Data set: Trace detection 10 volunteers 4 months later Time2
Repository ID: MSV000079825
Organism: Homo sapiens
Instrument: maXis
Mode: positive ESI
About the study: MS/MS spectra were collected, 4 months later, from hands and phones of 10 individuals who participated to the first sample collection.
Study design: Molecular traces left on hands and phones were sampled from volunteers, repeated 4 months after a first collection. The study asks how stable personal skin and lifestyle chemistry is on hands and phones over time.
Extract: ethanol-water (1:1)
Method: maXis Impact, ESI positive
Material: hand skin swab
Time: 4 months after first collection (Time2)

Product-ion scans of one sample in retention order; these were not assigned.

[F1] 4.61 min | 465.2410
165.0890 [460] 175.1232 [468] 193.2029 [436] 211.1716 [436] 219.0556 [460] 224.1038 [563] 228.1290 [444] 233.0794 [460] 239.1221 [484] 240.2314 [705] 249.1100 [999] 263.0969 [460] 265.1119 [539] 268.1212 [484] 322.3159 [515] 342.2564 [579] 364.7237 [563] 375.1469 [531] 379.0853 [476] 382.1605 [452] 391.2048 [500] 399.7139 [587] 405.0876 [492] 407.1773 [444] 449.2100 [547] 462.2724 [500] 463.1970 [642] 463.2632 [642]

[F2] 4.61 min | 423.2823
121.0647 [205] 150.1364 [209] 153.0475 [194] 155.0806 [232] 173.0565 [220] 175.9749 [201] 189.1386 [228] 199.0279 [254] 199.1150 [194] 205.0477 [198] 211.1254 [205] 231.1298 [224] 240.2303 [935] 241.2357 [361] 245.1300 [247] 264.0921 [224] 281.1559 [262] 284.1631 [190] 293.1354 [216] 295.2294 [198] 310.1276 [308] 385.2208 [198] 403.2271 [289] 407.2579 [198] 421.2154 [209] 421.2612 [410] 421.3052 [251] 423.2876 [999]

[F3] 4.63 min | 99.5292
79.0140 [462] 88.0195 [999] 92.0188 [320] 97.0202 [589] 98.0065 [500]

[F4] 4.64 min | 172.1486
88.0085 [245] 100.0786 [88] 114.0882 [111] 115.9968 [61] 123.0944 [109] 128.1064 [121] 128.1354 [61] 130.0076 [92] 130.1097 [57] 132.0035 [230] 135.9701 [27] 136.1210 [78] 137.0956 [134] 142.0710 [98] 142.1220 [253] 143.1262 [96] 150.0132 [90] 154.1180 [191] 154.9691 [94] 168.1384 [98] 169.0869 [136] 170.1548 [111] 172.1512 [999]

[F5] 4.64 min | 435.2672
165.1198 [76] 189.1085 [86] 189.7988 [76] 191.1475 [76] 198.0717 [78] 201.1224 [81] 203.0293 [75] 215.0796 [96] 217.0865 [81] 217.1452 [97] 222.9939 [75] 233.1160 [90] 277.1747 [90] 293.2154 [78] 301.1786 [80] 303.1248 [76] 354.2938 [86] 361.1716 [114] 365.2805 [117] 377.2187 [75] 386.1199 [75] 387.1648 [81] 401.0840 [89] 406.8522 [89] 417.2116 [80] 433.2449 [148] 433.2849 [133] 435.2707 [999]

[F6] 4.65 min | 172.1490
84.9598 [146] 89.0587 [135] 95.0850 [164] 101.0784 [151] 104.0026 [88] 109.1034 [138] 112.9959 [112] 114.0866 [268] 122.0871 [135] 127.0762 [125] 128.1070 [258] 129.0944 [166] 130.0368 [127] 131.9993 [260] 134.0849 [164] 137.1000 [117] 142.1188 [232] 143.1265 [138] 146.8909 [42] 150.0126 [247] 151.0520 [146] 154.9985 [130] 160.0794 [172] 170.1414 [55] 172.1502 [999]

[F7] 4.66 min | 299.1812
91.0531 [204] 96.0520 [175] 101.0563 [178] 107.0880 [159] 112.0901 [162] 113.0552 [181] 124.1164 [172] 129.0672 [200] 157.1343 [216] 171.1398 [162] 173.1635 [172] 176.1145 [156] 217.1945 [197] 219.1347 [181] 219.2113 [185] 226.2147 [169] 228.0804 [181] 237.0947 [178] 240.1260 [197] 243.0555 [181] 257.2451 [280] 278.0959 [248] 278.1233 [175] 281.1844 [194] 281.2078 [223] 283.1870 [245] 297.2464 [261] 299.1806 [999]

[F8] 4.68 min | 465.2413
100.0805 [121] 113.0680 [109] 125.0940 [119] 139.0529 [119] 144.9557 [107] 173.1323 [107] 207.1066 [117] 224.1363 [122] 227.0448 [113] 237.0643 [117] 239.1157 [134] 255.1579 [166] 263.1612 [107] 267.0953 [113] 278.1592 [145] 287.1194 [115] 297.1609 [121] 307.1518 [140] 357.2213 [113] 361.6927 [111] 374.3028 [113] 381.1375 [109] 422.2289 [138] 426.2626 [161] 449.2927 [128] 463.2642 [630] 463.3014 [220] 465.2458 [999]

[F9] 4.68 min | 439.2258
86.0937 [153] 97.0279 [135] 155.1052 [123] 159.1140 [153] 161.1010 [123] 169.0737 [135] 195.0995 [141] 205.1244 [168] 210.1459 [141] 234.0982 [126] 238.1780 [119] 252.0614 [119] 267.1184 [130] 278.1360 [139] 281.1180 [121] 297.1644 [162] 309.1257 [132] 358.8482 [121] 390.8265 [148] 401.2049 [135] 403.2427 [157] 405.1233 [137] 416.1493 [123] 419.2819 [121] 421.6974 [139] 437.1795 [132] 437.2500 [276] 439.2324 [999]

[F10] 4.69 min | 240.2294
95.0871 [84] 99.0795 [80] 102.0775 [89] 109.1077 [84] 129.0312 [60] 149.0920 [62] 154.0882 [96] 171.2233 [59] 172.0551 [96] 177.0960 [100] 181.1260 [104] 182.0486 [67] 183.1000 [75] 187.1266 [68] 188.1762 [113] 193.1260 [69] 195.1775 [85] 208.1169 [59] 215.0268 [64] 217.0717 [70] 219.1291 [76] 220.1201 [114] 222.1520 [73] 223.1453 [76] 225.0968 [60] 227.0509 [72] 228.1108 [78] 240.2319 [999]

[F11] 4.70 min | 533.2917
99.0419 [121] 133.0822 [113] 156.0735 [127] 227.1338 [197] 228.1258 [119] 251.1207 [224] 275.1899 [131] 287.2005 [159] 289.1736 [121] 310.0714 [115] 320.1113 [113] 333.1595 [145] 335.1824 [220] 357.0936 [127] 371.2596 [129] 381.1183 [117] 419.2381 [224] 420.2480 [125] 425.1459 [121] 475.3775 [113] 494.7729 [129] 514.2537 [113] 515.2791 [207] 530.3602 [205] 531.2648 [157] 531.2828 [137] 531.3438 [220] 533.2943 [999]

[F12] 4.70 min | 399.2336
93.0640 [376] 96.0131 [297] 99.0459 [297] 137.0983 [326] 153.0942 [321] 169.1230 [302] 187.0993 [282] 189.0728 [292] 191.1363 [311] 198.1387 [317] 210.1143 [302] 211.1290 [480] 212.1415 [336] 227.1237 [470] 229.1370 [341] 278.1096 [297] 289.0924 [331] 302.7312 [307] 309.2028 [287] 320.1220 [307] 331.1111 [336] 336.1047 [425] 339.0839 [282] 355.1044 [311] 377.3472 [282] 387.1605 [321] 397.2436 [480] 399.2346 [999]

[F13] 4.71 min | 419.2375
149.1284 [267] 165.0352 [247] 173.1167 [235] 177.0801 [235] 183.0974 [259] 194.1168 [251] 203.0234 [437] 213.0730 [255] 227.1257 [409] 229.1474 [679] 243.0527 [259] 245.1469 [283] 310.1519 [267] 345.1905 [291] 358.6938 [271] 361.2356 [332] 363.1288 [243] 367.2097 [230] 382.1252 [230] 383.2231 [255] 384.1120 [275] 387.1448 [287] 399.2443 [384] 402.2244 [267] 409.2841 [271] 412.7420 [243] 417.2621 [518] 419.2393 [999]

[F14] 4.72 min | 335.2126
91.0532 [507] 141.1210 [443] 163.1484 [387] 167.1022 [331] 168.0761 [317] 186.0851 [317] 187.1399 [429] 203.0374 [401] 207.1302 [492] 224.1033 [521] 229.0885 [352] 229.1517 [485] 233.0429 [647] 243.1642 [514] 253.2000 [345] 263.0738 [324] 267.1472 [373] 277.0415 [331] 277.1376 [401] 279.2377 [324] 293.1432 [352] 296.1324 [422] 305.1388 [858] 313.1451 [359] 314.1073 [500] 315.7602 [429] 317.1693 [380] 335.2157 [999]

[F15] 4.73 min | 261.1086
83.0445 [957] 95.0850 [666] 105.0710 [638] 149.0165 [541] 151.1083 [652] 155.0035 [569] 158.0512 [777] 169.1228 [541] 177.9656 [541] 185.0494 [583] 195.0271 [541] 197.1200 [555] 210.1054 [930] 212.0891 [777] 213.1483 [999] 224.0289 [333] 225.1205 [611] 227.1077 [597] 228.1015 [791] 229.1035 [680] 242.1163 [763] 257.1837 [166]

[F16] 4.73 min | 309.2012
97.0651 [443] 120.1246 [490] 130.1276 [528] 137.0534 [537] 151.1450 [575] 166.0619 [528] 173.0903 [490] 176.0723 [565] 181.0802 [528] 189.0424 [415] 193.1334 [716] 195.0243 [697] 205.1528 [490] 237.0366 [603] 261.0537 [509] 261.1245 [556] 262.2191 [415] 270.2399 [452] 276.1313 [471] 277.1343 [565] 278.2088 [594] 290.2031 [528] 291.1895 [999] 292.1898 [443] 293.1691 [443] 293.2102 [942] 307.0644 [490] 307.1902 [745]

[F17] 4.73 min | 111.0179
87.0009 [155] 88.0025 [500] 88.0231 [999] 91.0266 [324] 99.8834 [115] 100.0105 [371] 100.0150 [446] 100.0286 [540] 102.0733 [155] 108.9725 [101]

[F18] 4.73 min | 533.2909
85.0259 [145] 85.0644 [151] 119.0842 [119] 151.0936 [139] 153.0522 [121] 168.1071 [147] 191.1031 [151] 195.0771 [113] 214.2481 [117] 217.1389 [123] 227.1256 [127] 246.1808 [123] 262.1437 [147] 297.1916 [183] 313.1662 [137] 389.1775 [133] 410.1538 [143] 415.2644 [123] 487.1784 [117] 517.3163 [147] 519.0127 [129] 519.3359 [129] 523.2463 [125] 530.3566 [205] 531.2715 [252] 531.3066 [171] 531.3426 [163] 533.2933 [999]

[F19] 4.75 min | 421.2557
115.0704 [214] 117.0558 [231] 149.0919 [231] 163.1232 [231] 167.1050 [239] 190.0976 [235] 195.0773 [227] 211.0847 [231] 213.0701 [218] 230.1412 [306] 231.1387 [218] 233.0640 [235] 233.1149 [277] 243.1768 [227] 251.0891 [273] 273.1302 [222] 311.2008 [231] 343.1109 [256] 360.1010 [218] 383.2036 [235] 397.2068 [231] 399.2362 [243] 402.7074 [227] 403.2548 [298] 419.2416 [999] 419.2791 [617] 419.7421 [264] 421.2525 [777]

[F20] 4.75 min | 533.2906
88.0754 [137] 124.0500 [137] 158.0614 [140] 184.0734 [218] 193.1198 [124] 201.0855 [133] 201.1081 [164] 210.1315 [124] 240.1541 [122] 245.0394 [157] 277.0948 [142] 299.1577 [133] 307.1603 [137] 309.1782 [131] 319.1953 [126] 329.1114 [135] 335.1771 [129] 368.1216 [124] 414.1989 [170] 454.1446 [129] 461.2485 [135] 492.9947 [129] 500.3086 [135] 530.3395 [428] 531.2553 [124] 531.3174 [244] 531.3632 [159] 533.2935 [999]

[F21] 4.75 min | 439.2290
100.0765 [155] 107.0510 [155] 172.0734 [172] 183.1350 [117] 188.0997 [120] 196.0961 [157] 202.0887 [130] 210.1489 [140] 216.1284 [132] 247.1281 [132] 267.2027 [127] 293.1469 [127] 323.1559 [170] 333.1712 [147] 335.2269 [125] 349.2021 [155] 356.6611 [172] 363.2615 [130] 385.1892 [140] 390.7676 [120] 399.2561 [175] 415.1756 [152] 419.2611 [125] 431.1045 [170] 431.7329 [135] 437.2149 [205] 437.2497 [392] 439.2267 [999]

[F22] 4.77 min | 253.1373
95.0851 [109] 99.9849 [117] 109.0620 [60] 109.1015 [137] 111.0728 [111] 125.0963 [105] 137.0938 [93] 149.1405 [75] 157.0521 [123] 161.0934 [75] 176.0197 [72] 181.1194 [113] 190.0921 [123] 194.0668 [109] 199.0586 [54] 211.0847 [153] 215.0706 [135] 221.1104 [131] 231.0479 [75] 234.1013 [129] 236.0481 [28] 241.1266 [12] 242.1228 [105] 249.0654 [28] 253.1406 [999]

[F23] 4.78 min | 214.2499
84.9581 [55] 105.0532 [164] 105.0711 [74] 105.1384 [25] 121.0931 [53] 125.9861 [43] 143.9980 [64] 149.0944 [44] 150.0120 [70] 162.0117 [54] 163.0139 [55] 171.0931 [26] 181.0911 [57] 190.0043 [53] 195.1719 [59] 214.2507 [999]

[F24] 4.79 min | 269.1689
76.0765 [125] 90.8899 [130] 97.1024 [150] 99.0755 [127] 113.0616 [153] 121.0623 [122] 127.1122 [112] 129.0379 [183] 135.1195 [142] 135.1542 [186] 137.1304 [130] 155.1200 [102] 168.0427 [109] 193.0962 [132] 223.1260 [498] 223.2076 [107] 227.0418 [119] 233.2007 [109] 234.1925 [127] 236.1030 [158] 240.2293 [231] 241.0245 [165] 245.0736 [99] 249.1045 [165] 251.0417 [178] 257.1040 [119] 259.1216 [160] 269.1708 [999]

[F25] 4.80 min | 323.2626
84.0798 [204] 97.0612 [240] 108.0355 [216] 108.0500 [236] 109.0328 [204] 145.0550 [304] 163.0595 [208] 167.1049 [240] 169.1021 [200] 173.0799 [248] 179.1254 [204] 181.0857 [200] 237.1347 [220] 243.1705 [196] 261.1600 [204] 262.2160 [907] 263.2165 [228] 287.0957 [260] 289.1840 [224] 290.1388 [260] 293.0888 [352] 293.1194 [204] 295.1230 [296] 297.0408 [220] 305.1598 [252] 308.2425 [380] 321.1974 [208] 323.2641 [999]

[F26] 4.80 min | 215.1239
90.0324 [148] 93.0678 [170] 95.0773 [30] 99.0775 [159] 105.0549 [999] 106.0547 [148] 123.0633 [123] 127.0381 [36] 128.0789 [96] 140.9131 [154] 153.0621 [181] 169.0788 [154] 169.1642 [187] 188.8373 [47] 198.0937 [148]

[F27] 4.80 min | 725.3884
150.1045 [87] 184.0706 [73] 194.0584 [76] 240.2310 [77] 243.1633 [74] 247.1342 [111] 262.2128 [580] 263.2124 [203] 283.1604 [87] 313.0818 [86] 323.2668 [999] 323.3102 [86] 324.2299 [100] 324.2704 [250] 358.1283 [89] 425.1160 [88] 465.2086 [76] 487.2841 [75] 520.7684 [74] 534.2896 [74] 535.2560 [88] 561.1633 [76] 563.1877 [74] 599.3727 [97] 695.2415 [80] 701.6268 [72] 721.3748 [79] 723.4186 [97]

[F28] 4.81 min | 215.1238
105.0546 [999] 110.1036 [108] 112.9896 [84] 123.0036 [95] 123.0721 [145] 133.0338 [42] 151.0838 [40] 155.0407 [103] 155.0679 [108] 173.0798 [158] 176.0934 [190] 179.1427 [158] 182.0913 [137] 183.0810 [169] 193.0504 [129] 196.1015 [121] 197.1211 [119] 198.1217 [171] 202.1196 [145] 205.8918 [47] 210.9920 [116]

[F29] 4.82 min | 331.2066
103.0408 [288] 107.0839 [350] 109.0993 [333] 125.0895 [339] 141.1305 [299] 143.0974 [327] 153.0926 [299] 171.1012 [542] 189.1114 [926] 198.0853 [390] 207.0929 [350] 221.0125 [310] 223.0975 [310] 225.0906 [299] 227.0567 [401] 227.0837 [429] 233.1884 [390] 264.1078 [327] 267.0984 [339] 293.2386 [310] 298.1359 [322] 312.1316 [299] 312.2371 [288] 313.1345 [350] 313.1962 [999] 314.1990 [293] 326.0493 [423] 329.2519 [372]

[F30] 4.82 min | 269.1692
99.0398 [545] 121.1039 [314] 123.0765 [322] 135.0292 [512] 149.1258 [446] 155.0704 [454] 158.1063 [388] 167.0637 [487] 173.1295 [281] 177.1011 [421] 181.1231 [446] 186.0579 [528] 209.1516 [339] 212.0659 [347] 212.0891 [388] 218.1313 [462] 222.1561 [471] 223.1303 [462] 229.2064 [462] 235.2078 [371] 240.2342 [413] 244.0837 [330] 245.0704 [471] 249.0997 [438] 250.1140 [545] 254.2430 [479] 259.1439 [330] 269.1703 [999]

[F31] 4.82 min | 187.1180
116.9739 [329] 136.9556 [213] 137.0884 [457] 144.9532 [542] 145.1066 [181] 145.9544 [531] 146.9633 [563] 147.1057 [595] 153.0596 [935] 163.1103 [999] 163.9349 [404] 173.0013 [213] 177.0879 [616]

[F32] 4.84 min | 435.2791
109.0722 [98] 121.0392 [156] 129.0921 [109] 134.0711 [102] 139.0491 [567] 165.0872 [111] 166.0849 [122] 179.1490 [102] 207.0814 [124] 227.0716 [116] 229.1366 [116] 236.0692 [100] 243.2200 [120] 261.1469 [102] 263.1254 [102] 274.1637 [97] 279.2155 [107] 282.1531 [118] 284.1054 [115] 295.1673 [98] 307.1457 [107] 309.1219 [97] 363.2231 [100] 369.1835 [98] 373.1943 [106] 405.2110 [104] 433.2600 [322] 435.2812 [999]

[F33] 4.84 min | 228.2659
83.0789 [137] 118.9648 [131] 125.0961 [167] 130.9986 [153] 142.9854 [153] 156.0086 [142] 156.9771 [126] 160.0542 [159] 163.9450 [153] 163.9654 [145] 173.1269 [120] 180.1547 [137] 183.0378 [140] 185.0439 [129] 187.0555 [134] 187.1208 [126] 195.1160 [208] 195.1355 [183] 198.0740 [170] 201.0486 [137] 204.1209 [235] 206.0945 [137] 206.9898 [159] 209.1266 [175] 209.1496 [263] 211.1972 [200] 217.1007 [181] 228.2660 [999]

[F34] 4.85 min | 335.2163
97.0980 [88] 99.0774 [92] 99.1131 [104] 113.0954 [115] 123.1140 [95] 193.0795 [94] 194.0943 [106] 225.1115 [103] 226.0979 [104] 229.0914 [90] 237.0947 [122] 247.1372 [97] 247.2436 [117] 250.1499 [106] 253.0638 [104] 277.1011 [90] 277.1792 [90] 278.1357 [106] 280.0342 [103] 299.1952 [90] 301.2125 [90] 304.1244 [104] 315.1768 [97] 317.2135 [99] 327.1570 [90] 328.1873 [117] 333.2043 [159] 335.2172 [999]

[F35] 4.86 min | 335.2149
91.0551 [115] 111.1104 [92] 113.1251 [146] 120.0418 [94] 121.0973 [104] 125.0895 [177] 137.0581 [94] 171.0904 [96] 178.1250 [96] 179.0745 [133] 179.1251 [123] 181.1579 [96] 188.1378 [110] 207.1009 [117] 211.0874 [104] 240.2279 [248] 261.2178 [115] 265.0953 [136] 273.1695 [98] 273.2221 [106] 278.1652 [102] 295.1879 [100] 300.2290 [100] 313.7265 [146] 315.1700 [115] 333.1710 [225] 333.2046 [102] 335.2168 [999]

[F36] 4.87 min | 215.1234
99.0418 [256] 99.9093 [39] 105.0531 [999] 130.9986 [138] 163.0722 [322] 172.0915 [315] 174.0132 [296] 176.0882 [355] 180.1040 [414] 183.0945 [611] 195.9872 [164] 199.0051 [171] 205.0901 [355] 205.1215 [315] 206.1089 [158] 215.1259 [394]

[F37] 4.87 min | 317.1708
85.0956 [253] 97.1004 [476] 101.0244 [284] 130.0096 [240] 135.0801 [266] 149.0651 [240] 163.1459 [249] 165.0709 [345] 199.1680 [262] 211.1800 [257] 248.2336 [257] 249.1249 [275] 252.2003 [288] 261.2757 [284] 263.1933 [253] 275.1434 [244] 277.1145 [301] 280.2615 [741] 281.1812 [257] 281.2146 [262] 281.2665 [406] 285.0826 [323] 285.1431 [301] 298.3009 [253] 299.1661 [999] 300.1600 [249] 307.0784 [292] 317.1729 [550]

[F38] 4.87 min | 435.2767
105.0669 [234] 111.0831 [215] 125.0962 [375] 139.0505 [242] 183.1074 [402] 187.0746 [207] 220.9534 [222] 224.1630 [211] 235.1284 [211] 246.1340 [254] 263.0481 [254] 275.1632 [211] 287.2137 [207] 307.1691 [211] 361.1023 [250] 361.2233 [250] 378.1978 [234] 383.0670 [219] 395.1742 [238] 410.1902 [226] 412.1475 [300] 415.2698 [273] 416.2912 [328] 417.2648 [215] 429.1848 [207] 432.0841 [238] 433.2540 [999] 435.2736 [745]

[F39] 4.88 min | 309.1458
97.0709 [131] 107.0437 [218] 107.0859 [129] 131.1352 [131] 133.0633 [202] 137.0591 [193] 162.0645 [295] 169.0927 [135] 171.0694 [140] 176.0246 [127] 178.0770 [140] 189.0888 [144] 201.0569 [135] 211.0670 [131] 228.1013 [278] 229.0898 [129] 235.0745 [402] 249.0870 [178] 267.1002 [233] 273.1857 [351] 277.1540 [133] 278.1190 [129] 289.1602 [129] 291.1767 [153] 292.1942 [189] 293.2350 [127] 307.1516 [213] 309.1487 [999]

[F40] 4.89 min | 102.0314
79.0162 [813] 79.0615 [89] 82.0193 [162] 88.0218 [999] 89.0192 [254] 91.0455 [40] 93.0044 [162] 97.0376 [257] 99.9470 [58] 100.0325 [208]

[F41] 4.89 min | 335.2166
108.0788 [219] 113.0932 [210] 135.1031 [236] 143.1020 [205] 161.0932 [219] 163.0187 [205] 170.1258 [214] 185.0493 [326] 185.1251 [219] 195.2077 [219] 223.1003 [219] 235.1343 [241] 244.1954 [219] 245.1574 [205] 261.1307 [272] 267.1583 [232] 277.1772 [232] 278.2053 [223] 279.2220 [219] 283.0764 [308] 283.1501 [299] 289.1798 [245] 289.2306 [263] 313.0533 [339] 316.2801 [285] 319.1891 [473] 333.1650 [290] 335.2138 [999]

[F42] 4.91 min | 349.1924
83.0844 [235] 85.0299 [189] 91.0398 [243] 136.1160 [174] 145.0514 [204] 159.0736 [266] 163.0550 [532] 177.1672 [293] 207.1043 [189] 215.1403 [224] 221.1485 [228] 227.1135 [208] 232.1045 [208] 251.1518 [255] 270.2266 [193] 273.1002 [193] 273.1364 [235] 281.0875 [274] 291.1564 [224] 293.2384 [204] 295.0304 [231] 308.1358 [174] 317.1018 [259] 328.1295 [197] 339.1184 [255] 347.2136 [208] 347.6709 [204] 349.1926 [999]

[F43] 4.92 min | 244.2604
85.0993 [155] 90.0493 [195] 95.0811 [188] 107.0468 [159] 110.1035 [188] 138.0126 [242] 158.9632 [242] 181.1069 [191] 202.0516 [198] 209.0594 [173] 211.9672 [162] 214.1227 [188] 215.1257 [112] 219.0315 [130] 222.0314 [252] 222.1174 [119] 223.1805 [69] 227.0535 [115] 244.2631 [999]

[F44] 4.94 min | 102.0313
79.0165 [999] 84.9563 [167] 88.0226 [709] 97.0250 [162] 99.9153 [58]

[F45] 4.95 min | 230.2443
97.9890 [65] 109.1056 [59] 115.9945 [58] 117.0903 [80] 135.0849 [63] 139.1492 [80] 145.9326 [21] 151.0082 [65] 155.1078 [66] 163.1079 [83] 164.1135 [85] 177.0616 [79] 185.1525 [70] 186.0798 [82] 187.0830 [21] 189.0481 [20] 195.0774 [68] 199.1654 [69] 206.9929 [68] 207.1481 [86] 211.1021 [75] 211.1223 [68] 211.1657 [51] 212.1994 [24] 213.1863 [96] 220.1024 [75] 221.0453 [45] 230.2478 [999]

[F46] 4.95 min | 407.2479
111.0413 [152] 121.0388 [314] 121.0996 [261] 123.0479 [188] 129.0561 [155] 139.0506 [231] 141.1212 [160] 161.1339 [170] 175.1125 [165] 181.1527 [147] 200.2369 [160] 235.0676 [150] 248.2620 [175] 290.1593 [145] 293.1435 [140] 319.1186 [142] 319.1747 [150] 321.1733 [160] 349.2467 [155] 366.2987 [142] 387.1644 [147] 389.2391 [565] 390.2397 [256] 391.2463 [205] 391.6927 [162] 392.1735 [140] 405.2320 [167] 407.2518 [999]

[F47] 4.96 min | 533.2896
132.0899 [105] 133.0271 [138] 149.1333 [116] 155.0780 [116] 161.0530 [120] 177.0536 [136] 177.0907 [112] 195.1024 [112] 232.0807 [131] 267.0076 [114] 300.1051 [114] 323.1917 [144] 329.1945 [129] 331.1763 [105] 333.2766 [120] 360.2408 [106] 376.7288 [112] 382.8648 [131] 391.6731 [121] 433.9523 [116] 434.6989 [134] 495.1581 [127] 517.3130 [157] 522.2277 [133] 530.3593 [120] 531.3109 [153] 531.3508 [273] 533.2963 [999]

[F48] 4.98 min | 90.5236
79.0138 [585] 80.0130 [284] 87.9988 [165] 88.0210 [999]

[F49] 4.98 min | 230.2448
138.0245 [12] 155.0754 [105] 165.0786 [115] 165.1630 [103] 189.0781 [157] 198.1302 [113] 203.9659 [83] 206.9928 [121] 207.0787 [145] 212.2051 [70] 230.2463 [999]

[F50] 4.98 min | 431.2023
82.0302 [138] 85.0681 [145] 112.0481 [161] 123.0854 [170] 129.0526 [135] 133.0640 [999] 134.0642 [142] 147.0792 [135] 175.1440 [145] 201.1475 [156] 213.1106 [142] 257.0466 [184] 279.1176 [181] 279.1459 [140] 297.1350 [606] 298.1388 [179] 300.1601 [172] 325.1659 [133] 335.1842 [163] 348.2281 [140] 351.1396 [145] 353.2376 [154] 355.2529 [142] 363.2120 [140] 364.0773 [168] 365.6588 [138] 429.2491 [195] 431.1993 [145]

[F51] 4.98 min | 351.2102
85.0351 [169] 91.0437 [157] 97.0279 [129] 101.0544 [99] 119.0843 [99] 135.1172 [99] 137.1327 [121] 163.0595 [139] 183.0245 [117] 205.1272 [103] 212.0718 [121] 230.0536 [99] 267.2319 [99] 272.1114 [121] 289.0972 [149] 289.2242 [111] 291.2042 [93] 304.1420 [105] 309.1851 [115] 327.1625 [139] 331.2304 [113] 332.6663 [117] 335.2304 [135] 340.0577 [99] 344.1363 [93] 349.1405 [129] 349.6936 [123] 351.2126 [999]
